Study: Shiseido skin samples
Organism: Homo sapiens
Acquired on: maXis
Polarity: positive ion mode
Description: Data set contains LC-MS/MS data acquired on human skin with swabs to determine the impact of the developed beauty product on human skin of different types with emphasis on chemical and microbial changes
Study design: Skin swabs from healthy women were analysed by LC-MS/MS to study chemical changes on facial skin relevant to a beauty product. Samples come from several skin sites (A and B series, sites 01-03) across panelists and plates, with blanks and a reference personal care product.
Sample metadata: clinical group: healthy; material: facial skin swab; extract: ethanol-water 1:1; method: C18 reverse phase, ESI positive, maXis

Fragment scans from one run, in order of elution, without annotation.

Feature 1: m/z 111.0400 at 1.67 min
    (79.018,37%)
    (88.022,100%)
    (91.027,37%)
    (97.008,32%)
    (97.029,45%)
    (98.895,15%)
    (99.012,43%)
    (100.028,50%)
    (102.132,25%)

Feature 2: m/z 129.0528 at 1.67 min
    (129.056,100%)
    (129.114,29%)

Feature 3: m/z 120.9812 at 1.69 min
    (84.961,95%)
    (97.027,24%)
    (102.014,44%)
    (102.971,100%)
    (120.981,70%)

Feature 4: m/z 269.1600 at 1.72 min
    (101.060,37%)
    (111.119,22%)
    (133.092,25%)
    (145.086,40%)
    (157.089,27%)
    (163.107,26%)
    (181.105,16%)
    (183.013,13%)
    (214.913,18%)
    (234.950,33%)
    (239.147,19%)
    (252.961,14%)
    (253.257,19%)
    (269.164,100%)

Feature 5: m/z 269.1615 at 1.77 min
    (101.060,13%)
    (102.063,14%)
    (107.073,13%)
    (133.092,12%)
    (138.952,18%)
    (145.084,17%)
    (151.097,13%)
    (234.954,12%)
    (239.142,11%)
    (251.143,17%)
    (251.201,18%)
    (252.962,11%)
    (253.129,11%)
    (269.162,100%)

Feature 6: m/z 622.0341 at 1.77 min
    (191.949,7%)
    (210.914,11%)
    (250.974,7%)
    (315.968,7%)
    (398.957,7%)
    (472.803,7%)
    (477.985,18%)
    (540.004,12%)
    (541.011,8%)
    (542.013,9%)
    (543.775,9%)
    (546.773,9%)
    (564.942,7%)
    (622.032,100%)

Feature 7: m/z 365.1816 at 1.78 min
    (181.089,10%)
    (221.154,2%)
    (270.982,14%)
    (302.871,11%)
    (317.210,13%)
    (325.071,10%)
    (330.884,8%)
    (338.151,7%)
    (339.917,10%)
    (363.242,10%)
    (365.179,100%)

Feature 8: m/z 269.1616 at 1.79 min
    (89.064,21%)
    (90.062,17%)
    (101.062,82%)
    (134.087,18%)
    (145.086,91%)
    (146.128,25%)
    (151.091,25%)
    (163.099,29%)
    (167.142,16%)
    (216.943,43%)
    (227.140,12%)
    (232.927,21%)
    (234.958,12%)
    (269.163,100%)

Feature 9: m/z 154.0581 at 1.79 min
    (110.023,12%)
    (123.034,21%)
    (125.072,12%)
    (132.044,12%)
    (132.124,21%)
    (154.056,100%)

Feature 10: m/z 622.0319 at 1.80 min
    (186.961,10%)
    (248.929,12%)
    (249.158,8%)
    (267.946,15%)
    (269.941,8%)
    (271.941,11%)
    (332.943,13%)
    (371.977,13%)
    (429.852,10%)
    (445.820,13%)
    (450.808,9%)
    (535.823,9%)
    (590.776,9%)
    (622.025,100%)

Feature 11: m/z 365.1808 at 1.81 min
    (134.090,5%)
    (230.137,5%)
    (255.828,6%)
    (263.876,6%)
    (280.089,2%)
    (291.904,10%)
    (305.205,3%)
    (305.248,4%)
    (319.103,5%)
    (335.061,4%)
    (345.215,4%)
    (355.220,4%)
    (363.285,9%)
    (365.176,100%)

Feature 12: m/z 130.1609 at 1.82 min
    (129.053,21%)
    (129.070,12%)
    (130.088,13%)
    (130.159,100%)

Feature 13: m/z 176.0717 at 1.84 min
    (106.990,32%)
    (124.973,10%)
    (132.045,15%)
    (155.065,17%)
    (156.961,15%)
    (158.014,11%)
    (168.039,8%)
    (176.068,100%)

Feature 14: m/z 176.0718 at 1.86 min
    (96.995,5%)
    (101.059,7%)
    (149.022,10%)
    (153.977,6%)
    (154.059,8%)
    (158.002,9%)
    (159.000,5%)
    (159.074,7%)
    (176.072,100%)

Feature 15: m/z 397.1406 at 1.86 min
    (145.017,5%)
    (149.019,4%)
    (175.033,5%)
    (211.050,4%)
    (219.050,5%)
    (263.077,8%)
    (281.065,4%)
    (307.108,18%)
    (307.270,4%)
    (308.112,10%)
    (317.846,5%)
    (351.134,100%)
    (352.140,22%)
    (395.135,5%)

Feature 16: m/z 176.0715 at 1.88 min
    (132.043,13%)
    (141.049,3%)
    (149.015,5%)
    (154.056,35%)
    (157.959,3%)
    (158.968,5%)
    (176.071,100%)

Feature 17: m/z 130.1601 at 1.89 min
    (130.053,10%)
    (130.085,17%)
    (130.120,9%)
    (130.158,100%)

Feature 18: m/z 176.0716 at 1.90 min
    (87.046,4%)
    (123.038,3%)
    (132.041,7%)
    (138.952,3%)
    (140.029,4%)
    (154.056,42%)
    (156.964,4%)
    (159.967,6%)
    (163.023,2%)
    (163.041,3%)
    (176.071,100%)

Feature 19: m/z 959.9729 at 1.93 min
    (357.991,19%)
    (523.954,12%)
    (646.508,16%)
    (694.792,9%)
    (698.957,10%)
    (706.737,9%)
    (777.647,14%)
    (800.152,10%)
    (827.100,11%)
    (846.690,10%)
    (859.899,12%)
    (950.002,20%)
    (957.995,16%)
    (959.967,100%)

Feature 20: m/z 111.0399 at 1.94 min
    (81.521,31%)
    (99.531,100%)
    (100.960,5%)
    (108.540,18%)

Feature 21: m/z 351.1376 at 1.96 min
    (206.889,12%)
    (227.239,9%)
    (233.047,9%)
    (264.084,9%)
    (290.103,12%)
    (294.954,10%)
    (304.969,9%)
    (307.102,12%)
    (308.110,12%)
    (313.896,12%)
    (319.233,13%)
    (326.171,10%)
    (334.918,10%)
    (351.136,100%)

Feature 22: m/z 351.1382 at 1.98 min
    (187.029,8%)
    (215.058,7%)
    (219.061,9%)
    (237.072,10%)
    (263.078,8%)
    (289.090,9%)
    (291.229,11%)
    (300.119,13%)
    (308.858,12%)
    (324.909,7%)
    (332.214,8%)
    (349.110,11%)
    (349.186,8%)
    (351.139,100%)

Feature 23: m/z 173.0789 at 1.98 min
    (131.090,20%)
    (133.975,25%)
    (149.941,11%)
    (151.038,17%)
    (155.104,12%)
    (167.955,19%)
    (173.081,100%)

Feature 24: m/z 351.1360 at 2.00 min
    (206.900,39%)
    (239.846,29%)
    (243.071,20%)
    (256.890,32%)
    (263.078,87%)
    (269.106,28%)
    (297.920,36%)
    (303.188,26%)
    (304.870,27%)
    (307.112,100%)
    (307.150,27%)
    (331.125,22%)
    (332.893,29%)
    (349.232,23%)

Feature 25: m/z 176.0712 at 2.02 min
    (87.028,1%)
    (100.993,2%)
    (103.037,2%)
    (109.023,1%)
    (110.036,2%)
    (126.041,2%)
    (132.042,3%)
    (138.964,2%)
    (141.052,2%)
    (145.055,5%)
    (154.058,21%)
    (155.062,3%)
    (167.061,2%)
    (176.071,100%)

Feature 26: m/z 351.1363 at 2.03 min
    (127.049,12%)
    (163.030,10%)
    (259.148,7%)
    (307.103,16%)
    (308.111,10%)
    (314.884,10%)
    (325.008,10%)
    (331.213,5%)
    (333.390,9%)
    (334.899,10%)
    (338.863,11%)
    (345.125,10%)
    (349.177,20%)
    (351.138,100%)

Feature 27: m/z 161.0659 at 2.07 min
    (95.024,3%)
    (113.037,3%)
    (117.041,5%)
    (126.043,11%)
    (131.979,4%)
    (139.051,19%)
    (140.058,4%)
    (141.960,4%)
    (142.999,3%)
    (143.065,3%)
    (144.000,2%)
    (145.021,6%)
    (148.055,7%)
    (161.066,100%)

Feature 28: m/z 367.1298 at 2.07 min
    (233.071,15%)
    (251.078,7%)
    (277.096,17%)
    (321.123,100%)
    (322.125,13%)
    (323.128,4%)

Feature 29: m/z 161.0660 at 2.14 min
    (84.971,1%)
    (117.041,1%)
    (119.005,1%)
    (125.986,1%)
    (126.044,2%)
    (135.050,1%)
    (139.051,13%)
    (140.046,1%)
    (141.047,1%)
    (143.996,1%)
    (148.058,4%)
    (161.065,100%)

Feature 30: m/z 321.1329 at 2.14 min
    (120.053,4%)
    (162.073,4%)
    (231.932,6%)
    (250.089,1%)
    (251.080,3%)
    (277.095,2%)
    (303.301,4%)
    (319.133,8%)
    (319.220,2%)
    (321.133,100%)
